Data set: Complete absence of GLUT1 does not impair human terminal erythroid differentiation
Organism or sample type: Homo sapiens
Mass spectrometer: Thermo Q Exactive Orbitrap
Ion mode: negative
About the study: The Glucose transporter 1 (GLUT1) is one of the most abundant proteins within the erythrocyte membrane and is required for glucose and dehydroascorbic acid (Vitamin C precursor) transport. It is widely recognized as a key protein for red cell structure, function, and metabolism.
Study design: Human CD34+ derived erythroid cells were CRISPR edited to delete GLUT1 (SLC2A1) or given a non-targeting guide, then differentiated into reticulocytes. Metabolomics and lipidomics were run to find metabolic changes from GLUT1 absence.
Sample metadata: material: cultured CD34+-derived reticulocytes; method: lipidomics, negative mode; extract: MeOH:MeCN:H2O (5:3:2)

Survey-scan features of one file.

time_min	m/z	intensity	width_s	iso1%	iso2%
0.05	257.140	1.0e4	9	-	-
0.05	162.019	9.6e3	8	-	-
0.06	142.040	1.0e4	9	-	-
0.07	207.088	1.2e4	9	-	-
0.07	222.952	9.2e3	5	-	-
0.08	264.172	1.0e4	3	-	-
0.08	141.054	1.2e4	5	-	-
0.08	239.129	9.6e3	3	-	-
0.09	222.088	9.5e3	5	-	-
0.10	230.104	1.2e4	9	-	-
0.10	194.129	9.4e3	2	-	-
0.10	294.182	8.8e3	7	-	-
0.10	164.020	1.1e4	9	-	-
0.10	214.108	1.0e4	7	-	-
0.10	176.959	1.0e4	7	-	-
0.10	241.870	8.7e3	3	-	-
0.10	191.101	8.7e3	4	-	-
0.10	174.954	8.7e3	2	-	-
0.11	165.934	1.1e4	6	-	-
0.11	219.088	1.1e4	2	-	-
0.11	192.102	1.0e4	3	-	-
0.11	251.115	9.7e3	6	-	-
0.12	1178.178	1.3e4	9	-	-
0.12	233.141	9.9e3	4	-	-
0.13	202.029	1.9e4	5	-	-
0.13	177.967	1.3e4	8	-	-
0.13	180.923	1.0e4	3	-	-
0.14	190.859	9.8e3	8	-	-
0.14	268.167	9.0e3	5	-	-
0.15	216.992	8.1e3	10	-	-
0.16	245.104	1.1e4	3	-	-
0.16	128.070	1.0e4	4	-	-
0.17	229.119	1.1e4	3	-	-
0.17	969.188	1.0e4	6	-	-
0.17	239.129	1.0e4	3	-	-
0.17	283.029	1.0e4	4	-	-
0.17	227.093	8.7e3	3	-	-
0.17	201.124	8.7e3	4	-	-
0.17	893.155	1.2e4	3	-	-
0.17	146.035	1.0e4	4	-	-
0.17	143.990	9.9e3	4	-	-
0.17	200.093	9.1e3	5	-	-
0.18	256.120	1.2e4	5	-	-
0.18	144.048	1.0e4	3	-	-
0.18	183.066	8.8e3	4	-	-
0.23	373.024	2.0e5	9	-	-
0.28	216.946	1.8e5	5	-	-
0.31	730.845	2.0e5	5	-	-
0.31	494.886	2.0e5	5	-	-
0.31	508.880	2.0e5	5	-	-
0.31	328.901	1.8e5	4	-	-
0.31	576.888	1.8e5	5	-	-
0.31	376.945	1.3e5	7	-	-
0.33	227.101	2.0e5	6	-	-
0.33	345.016	2.0e5	4	-	-
0.33	263.013	1.6e5	4	-	-
0.33	376.963	1.6e5	4	-	-
0.33	458.966	1.6e5	4	-	-
0.33	278.986	1.3e5	4	-	-
0.37	225.149	1.3e5	4	-	-
0.37	141.052	8.5e4	6	-	-
0.37	270.003	5.7e4	11	-	-
0.37	206.967	5.0e4	8	-	-
0.38	199.133	1.3e5	10	-	-
0.38	221.066	8.0e4	18	-	-
0.38	315.099	7.5e4	4	-	-
0.38	131.081	4.7e4	8	-	-
0.38	311.044	4.6e4	7	-	-
0.38	305.079	4.5e4	7	-	-
0.38	307.155	4.1e4	2	-	-
0.38	265.955	3.8e4	9	-	-
0.39	211.133	1.1e5	5	-	-
0.39	343.106	6.6e4	4	-	-
0.39	359.080	4.8e4	3	-	-
0.39	261.038	4.3e4	7	-	-
0.39	134.046	4.1e4	29	-	-
0.39	217.109	4.1e4	44	-	-
0.39	206.093	4.0e4	49	-	-
0.39	239.129	3.7e4	7	-	-
0.39	321.066	3.5e4	4	-	-
0.40	283.029	7.9e4	22	-	-
0.40	299.007	5.8e4	20	-	-
0.40	204.114	5.3e4	49	-	-
0.40	208.109	4.8e4	44	-	-
0.40	194.093	4.6e4	48	-	-
0.40	222.124	4.5e4	4	-	-
0.40	306.961	3.8e4	11	-	-
0.40	234.125	3.7e4	47	-	-
0.40	365.032	3.5e4	7	-	-
0.40	229.109	3.5e4	36	-	-
0.40	134.035	2.8e4	47	-	-
0.40	339.992	2.8e4	9	-	-
0.40	133.039	2.7e4	51	-	-
0.41	158.938	9.7e4	66	-	-
0.41	322.069	6.7e4	16	-	-
0.41	141.091	5.6e4	8	-	-
0.41	132.055	5.1e4	48	-	-
0.41	166.098	4.8e4	50	-	-
0.41	279.233	3.4e4	6	-	-
0.41	225.124	3.2e4	63	-	-
0.42	223.075	1.0e5	17	-	-
0.42	191.093	3.2e4	44	-	-
0.42	303.055	3.0e4	9	-	-
0.42	561.908	2.6e4	12	-	-
0.43	152.034	6.5e4	3	-	-
0.43	211.094	5.3e4	3	-	-
0.43	221.060	4.2e4	20	-	-
0.43	269.088	3.7e4	6	-	-
0.43	163.075	3.2e4	3	-	-
0.43	254.089	3.1e4	9	-	-
0.43	245.106	2.7e4	24	-	-
0.43	239.140	2.7e4	33	-	-
0.43	189.077	2.5e4	33	-	-
0.43	136.039	1.2e5	5	-	-
0.43	213.095	5.5e4	3	-	-
0.43	269.081	5.3e4	17	-	-
0.43	325.166	3.7e4	10	-	-
0.43	252.074	2.6e4	11	-	-
0.44	273.117	4.2e4	2	-	-
0.44	202.098	3.7e4	48	-	-
0.44	210.077	2.7e4	3	-	-
0.44	213.124	2.7e4	34	-	-
0.44	218.033	1.7e4	4	-	-
0.45	253.144	1.1e5	4	-	-
0.45	251.129	8.3e4	5	-	-
0.45	221.129	4.2e4	6	-	-
0.45	270.146	2.2e4	3	-	-
0.45	213.149	1.7e5	8	15	-
0.45	155.070	4.1e4	7	-	-
0.45	207.138	3.0e4	5	-	-
0.45	257.151	2.9e4	57	-	-
0.46	237.112	4.6e4	4	-	-
0.46	239.071	4.5e4	15	-	-
0.46	166.040	2.1e4	5	-	-
0.46	255.160	1.9e4	5	-	-
0.46	297.171	1.9e4	2	-	-
0.47	165.040	2.0e5	6	-	-
0.47	215.110	1.5e5	3	18	-
0.47	169.086	9.0e4	6	-	-
0.47	279.077	8.9e4	3	-	-
0.47	130.040	6.4e4	68	-	-
0.47	197.100	5.9e4	3	-	-
0.47	275.132	4.3e4	3	-	-
0.47	147.047	3.8e4	3	-	-
0.47	316.979	3.4e4	30	-	-
0.47	144.066	3.3e4	66	-	-
0.47	281.074	3.1e4	3	-	-
0.47	174.001	2.0e4	5	-	-
0.47	265.050	2.0e4	26	-	-
0.47	178.977	1.9e4	32	-	-
0.47	194.955	1.8e4	30	-	-
0.47	209.154	1.7e5	4	15	-
0.47	267.066	1.4e5	20	-	-
0.47	243.100	1.1e5	3	-	-
0.47	341.077	8.4e4	3	-	-
0.47	149.096	6.6e4	4	-	-
0.47	177.128	6.5e4	3	-	-
0.47	151.039	6.1e4	5	-	-
0.47	180.923	4.7e4	12	-	-
0.47	325.103	4.6e4	3	-	-
0.47	242.051	3.1e4	13	-	-
0.47	267.160	2.5e4	6	-	-
0.47	175.112	2.3e4	4	-	-
0.47	213.926	2.1e4	32	-	-
0.47	321.066	2.0e4	7	-	-
0.47	277.074	1.8e4	3	-	-
0.48	241.144	7.5e4	10	-	-
0.48	168.002	6.5e4	9	-	-
0.48	501.305	3.2e4	17	-	-
0.48	257.176	2.4e4	5	-	-
0.48	251.165	2.4e4	4	-	-
0.48	207.044	1.9e4	6	-	-
0.48	324.218	1.9e4	2	-	-
0.48	304.061	1.8e4	5	-	-
0.49	138.018	4.3e4	5	-	-
0.49	140.082	2.2e4	33	-	-
0.49	225.186	2.0e4	31	-	-
0.49	199.097	1.7e4	29	-	-
0.49	583.360	7.3e4	6	40	-
0.49	297.244	6.6e4	12	-	-
0.49	192.958	5.7e4	42	-	-
0.49	141.021	4.4e4	6	-	-
0.49	219.102	2.4e4	4	-	-
0.49	182.921	2.4e4	15	-	-
0.50	177.091	1.0e5	4	-	-
0.51	179.071	1.6e4	19	-	-
0.51	367.105	9.2e4	11	20	-
0.51	235.134	7.9e4	5	-	-
0.51	250.145	1.8e4	16	-	-
0.51	149.060	1.7e4	6	-	-
0.51	333.074	1.7e4	4	-	-
0.52	281.176	5.7e4	5	-	-
0.52	205.065	1.4e4	4	-	-
0.53	287.129	9.4e4	3	-	-
0.53	212.927	2.2e4	34	-	-
0.53	270.146	2.1e4	58	-	-
0.53	240.871	1.5e4	13	-	-
0.54	267.124	1.2e5	5	16	-
0.54	191.082	2.9e4	53	-	-
0.54	579.028	1.6e4	4	-	-
0.55	202.903	4.4e4	36	-	-
0.55	366.109	2.3e4	10	-	-
0.55	343.130	1.8e4	4	-	-
0.55	173.071	1.7e4	4	-	-
0.55	239.201	1.7e4	4	-	-
0.55	176.980	4.5e4	42	-	-
0.55	153.091	2.7e4	10	-	-
0.55	203.904	2.5e4	33	-	-
0.55	141.023	1.4e4	4	-	-
0.56	162.892	1.3e5	46	-	-
0.56	279.160	9.6e4	4	16	-
0.56	215.165	3.5e4	9	-	-
0.56	141.022	3.2e4	15	-	-
0.56	231.090	3.1e4	28	-	-
0.56	225.160	1.2e4	3	-	-
0.57	210.931	3.8e4	42	-	-
0.57	196.097	1.6e4	8	-	-
0.57	156.894	8.2e4	44	-	-
0.57	235.097	3.1e4	3	-	-
0.57	297.171	2.0e4	7	-	-
0.57	195.077	1.4e4	2	-	-
0.58	307.155	1.1e5	4	21	-
0.58	243.125	2.0e4	27	-	-
0.58	213.908	1.1e4	2	-	-
0.59	146.024	1.4e4	3	-	-
0.59	154.106	1.2e4	2	-	-
0.59	293.176	1.4e5	5	20	-
0.59	263.165	1.8e4	3	-	-
0.59	331.153	1.5e4	3	-	-
0.60	155.107	4.0e4	24	-	-
0.60	221.191	3.8e4	4	-	-
0.60	241.056	1.4e4	7	-	-
0.61	405.265	1.8e4	2	-	-
0.61	267.172	1.5e4	5	-	-
0.61	278.981	1.4e4	7	-	-
0.61	875.146	1.3e4	3	-	-
0.62	265.181	1.9e5	5	19	-
0.62	291.160	1.8e5	5	17	-
0.62	277.145	1.2e5	4	17	-
0.62	247.170	1.1e5	5	17	-
0.62	204.903	5.8e4	43	-	-
0.62	158.892	5.8e4	41	-	-
0.62	243.160	5.3e4	5	-	-
0.62	311.187	5.2e4	4	-	-
0.62	205.159	4.6e4	4	-	-
0.62	201.904	4.1e4	41	-	-
0.62	200.903	2.8e4	30	-	-
0.62	260.141	1.7e4	22	-	-
0.62	876.145	1.4e4	6	-	-
0.62	209.154	1.1e5	8	15	-
0.62	160.892	9.6e4	43	-	-
0.62	164.894	5.6e4	41	-	-
0.62	271.109	4.7e4	4	-	-
0.62	187.133	4.4e4	6	-	-
0.62	195.102	3.2e4	5	-	-
0.62	253.097	2.8e4	3	-	-
0.62	167.107	1.9e4	10	-	-
0.62	238.156	1.6e4	5	-	-
0.62	175.062	1.5e4	7	-	-
0.62	270.252	1.3e4	4	-	-
0.62	213.113	1.2e4	3	-	-
0.63	391.174	5.6e4	3	-	-
0.64	206.905	2.4e4	38	-	-
0.64	223.134	1.2e5	6	-	-
0.64	159.893	8.7e4	44	-	-
0.64	207.138	1.4e4	2	-	-
0.65	251.129	1.7e4	4	-	-
0.66	159.938	1.9e4	26	-	-
0.66	198.856	1.5e4	6	-	-
0.66	170.093	1.2e4	7	-	-
0.66	146.024	1.1e4	4	-	-
0.67	237.135	1.4e4	10	-	-
0.67	273.136	1.2e4	4	-	-
0.68	151.050	5.2e4	59	-	-
0.68	134.864	1.7e4	18	-	-
0.69	161.893	5.9e4	39	-	-
0.69	268.983	4.1e4	5	-	-
0.69	187.097	2.9e4	64	-	-
0.69	162.939	2.2e4	27	-	-
0.69	174.113	2.1e4	33	-	-
0.69	249.135	1.9e4	27	-	-
0.69	244.120	1.4e4	5	-	-
0.69	182.009	1.3e4	8	-	-
0.69	251.140	1.2e4	5	-	-
0.69	201.066	6.0e4	4	-	-
0.69	307.114	5.9e4	4	-	-
0.69	309.205	5.4e4	3	-	-
0.69	153.066	5.1e4	59	-	-
0.69	193.098	4.0e4	66	-	-
0.69	321.065	3.3e4	5	-	-
0.69	177.102	3.0e4	63	-	-
0.69	211.094	2.1e4	3	-	-
0.69	389.117	2.0e4	2	-	-
0.69	133.051	1.6e4	3	-	-
0.69	219.007	1.5e4	7	-	-
0.69	142.086	1.4e4	7	-	-
0.69	742.068	1.3e4	6	-	-
0.70	285.119	7.9e4	5	18	-
0.70	301.097	6.2e4	4	-	-
0.70	320.068	5.0e4	3	-	-
0.70	299.187	3.0e4	4	-	-
0.70	325.178	2.8e4	2	-	-
0.70	219.125	2.5e4	33	-	-
0.70	203.063	1.8e4	3	-	-
0.70	167.070	1.4e4	4	-	-
0.71	319.070	6.5e4	5	-	-
0.71	201.149	3.5e4	5	-	-
0.71	165.055	1.8e4	5	-	-
0.71	875.145	1.7e4	12	-	-
0.72	248.140	4.0e4	59	-	-
0.72	235.120	2.0e4	28	-	-
0.72	238.156	1.8e4	15	-	-
0.72	128.070	1.3e4	3	-	-
0.72	207.113	5.1e4	68	-	-
0.72	179.082	4.8e4	56	-	-
0.72	222.124	4.1e4	54	-	-
0.72	249.149	3.6e4	5	-	-
0.72	147.067	1.9e4	28	-	-
0.72	134.071	1.8e4	16	-	-
0.72	146.081	1.8e4	27	-	-
0.72	226.145	1.6e4	27	-	-
0.72	241.156	1.6e4	24	-	-
0.72	132.044	1.4e4	5	-	-
0.72	223.039	1.1e4	3	-	-
0.73	287.151	1.5e4	13	-	-
0.73	241.056	1.5e4	6	-	-
0.73	267.135	1.1e4	3	-	-
0.73	327.181	4.7e4	5	-	-
0.73	1116.212	1.5e4	3	-	-
0.73	239.129	1.4e4	10	-	-
0.73	1176.179	1.4e4	9	-	-
0.74	188.082	4.3e4	47	-	-
0.74	174.066	2.9e4	44	-	-
0.74	248.174	2.1e4	4	-	-
0.74	169.061	2.0e4	32	-	-
0.74	236.992	1.6e4	15	-	-
0.74	172.105	1.5e4	11	-	-
0.74	594.123	1.2e4	7	-	-
0.74	251.151	1.1e4	5	-	-
0.75	169.097	7.1e4	68	-	-
0.75	203.093	3.3e4	45	-	-
0.75	238.119	1.9e4	25	-	-
0.75	201.077	1.8e4	15	-	-
0.75	216.114	1.7e4	21	-	-
0.75	170.093	1.6e4	15	-	-
0.75	223.120	1.4e4	12	-	-
0.75	241.119	1.4e4	6	-	-
0.75	184.108	1.3e4	2	-	-
0.76	180.077	2.7e4	42	-	-
0.76	253.144	1.4e4	5	-	-
0.76	154.097	2.8e4	50	-	-
0.76	186.113	2.7e4	64	-	-
0.76	252.100	2.5e4	4	-	-
0.76	156.066	2.5e4	62	-	-
0.76	180.113	2.2e4	32	-	-
0.76	157.051	2.2e4	29	-	-
0.76	177.077	2.2e4	32	-	-
0.76	134.896	1.5e4	3	-	-
0.76	202.939	1.2e4	3	-	-
0.77	131.060	2.2e4	33	-	-
0.77	210.113	1.3e4	3	-	-
0.77	171.005	1.3e4	5	-	-
0.77	176.959	1.2e4	4	-	-
0.78	189.979	1.2e4	2	-	-
0.79	224.140	3.8e4	53	-	-
0.79	311.150	2.2e4	5	-	-
0.79	347.127	1.9e4	3	-	-
0.79	265.181	1.6e4	2	-	-
0.80	137.071	1.4e5	78	9	-
0.80	164.082	1.2e5	57	-	-
0.80	183.113	9.4e4	87	-	-
0.80	176.082	7.2e4	57	-	-
0.80	148.050	4.5e4	48	-	-
0.80	205.109	4.1e4	46	-	-
0.80	391.174	4.0e4	10	-	-
0.80	220.109	3.8e4	49	-	-
0.80	182.093	3.5e4	50	-	-
0.80	159.067	2.9e4	44	-	-
0.80	171.067	2.9e4	44	-	-
0.80	331.153	2.6e4	3	-	-
0.80	168.113	2.2e4	33	-	-
0.80	141.021	1.5e4	9	-	-
0.80	345.148	1.3e4	2	-	-
0.80	151.070	1.2e4	5	-	-
0.80	156.056	1.1e4	8	-	-
0.81	151.087	6.7e4	69	-	-
0.81	196.109	3.1e4	45	-	-
0.81	164.071	2.9e4	9	-	-
0.81	241.144	1.7e4	7	-	-
0.81	218.093	1.6e4	21	-	-
0.81	203.947	1.5e4	11	-	-
0.81	227.129	1.3e4	8	-	-
0.81	1115.212	1.2e4	8	-	-
0.81	289.167	1.6e4	10	-	-
0.81	207.125	1.4e4	11	-	-
0.81	200.129	1.3e4	3	-	-
0.81	241.109	1.2e4	6	-	-
0.81	151.039	1.1e4	4	-	-
0.82	231.175	7.4e4	5	21	-
0.82	233.104	1.5e4	15	-	-
